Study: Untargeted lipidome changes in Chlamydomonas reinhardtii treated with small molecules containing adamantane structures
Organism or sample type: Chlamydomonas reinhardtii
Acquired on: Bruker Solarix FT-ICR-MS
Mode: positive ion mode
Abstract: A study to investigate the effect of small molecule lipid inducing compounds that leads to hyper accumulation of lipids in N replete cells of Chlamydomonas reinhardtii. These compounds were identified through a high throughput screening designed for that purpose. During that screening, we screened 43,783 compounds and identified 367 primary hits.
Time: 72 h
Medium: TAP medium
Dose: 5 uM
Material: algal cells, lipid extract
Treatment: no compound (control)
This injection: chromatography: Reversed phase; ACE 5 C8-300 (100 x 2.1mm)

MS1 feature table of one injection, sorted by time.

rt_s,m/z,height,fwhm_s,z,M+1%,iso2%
1189,645.926,1.9e6,7,-,-,-
1190,1923.954,2.9e6,9,-,-,-
1190,646.368,2.5e6,7,-,-,-
1191,646.454,1.8e6,16,-,-,-
1194,1940.613,4.6e6,10,-,-,-
1195,630.462,2.3e6,15,-,-,-
1197,1928.138,4.1e6,4,-,-,-
1198,1944.869,2.7e6,4,-,-,-
1199,740.486,4.0e6,14,-,-,-
1199,740.451,3.0e6,15,1,57,-
1200,1940.659,4.6e6,4,-,-,-
1200,740.407,2.3e6,15,-,-,-
1200,740.513,2.0e6,15,1,45,-
1201,1944.819,2.8e6,9,-,-,-
1202,628.422,3.4e6,13,-,-,-
1203,628.445,4.1e6,25,-,-,-
1203,741.487,1.8e6,17,-,-,-
1203,646.325,2.5e6,5,-,-,-
1203,628.390,2.4e6,25,1,40,-
1204,1923.953,2.9e6,9,-,-,-
1204,646.301,2.7e6,3,-,-,-
1205,628.466,1.9e6,29,-,-,-
1208,629.449,2.0e6,27,-,-,-
1210,646.367,2.7e6,7,-,-,-
1211,629.442,1.8e6,8,-,-,-
1211,1923.979,2.9e6,15,-,-,-
1212,1944.833,2.9e6,37,-,-,-
1213,551.399,5.6e6,23,-,-,-
1213,569.392,1.8e6,16,-,-,-
1215,1940.630,4.6e6,34,-,-,-
1215,551.383,4.4e6,24,-,-,-
1215,275.696,2.1e6,21,-,-,-
1215,1154.775,1.8e6,12,-,-,-
1216,552.401,3.4e6,18,-,-,-
1217,551.357,3.2e6,21,1,53,-
1218,551.415,2.4e6,16,-,-,-
1218,569.409,1.9e6,9,1,55,-
1219,1936.403,5.6e6,5,-,-,-
1219,1940.597,4.7e6,15,-,-,-
1219,646.484,2.3e6,7,-,-,-
